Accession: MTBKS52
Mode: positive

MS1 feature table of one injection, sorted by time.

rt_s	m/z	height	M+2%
547	144.987	7.7e0	-
547	102.031	6.1e0	-
547	272.898	4.5e0	-
548	115.965	2.3e1	-
548	117.961	1.1e1	-
548	170.979	4.1e0	-
548	139.989	3.4e1	-
548	241.885	3.1e1	-
549	258.889	2.1e1	-
549	113.018	1.0e1	-
549	391.304	3.0e0	-
549	147.969	7.1e0	-
549	155.968	5.1e0	-
550	158.000	1.5e1	-
550	475.249	1.1e1	-
550	126.962	9.1e0	-
550	117.935	5.4e0	-
550	417.251	4.1e0	-
550	474.262	3.1e1	-
550	121.065	1.9e1	-
550	102.124	3.0e0	-
552	177.055	5.1e0	-
552	172.991	3.0e0	-
552	419.234	2.5e1	-
552	113.015	1.5e1	-
553	129.962	6.1e0	-
553	432.246	2.9e1	-
553	171.998	1.8e1	-
554	114.974	1.4e1	-
554	149.020	4.1e0	-
554	267.130	1.9e1	-
554	323.032	3.0e0	-
555	105.070	1.9e1	-
555	169.976	1.7e1	-
555	105.075	2.3e1	-
555	126.959	1.0e1	-
555	147.968	6.1e0	-
556	433.223	7.1e0	-
556	100.013	1.0e1	-
556	369.169	8.1e0	-
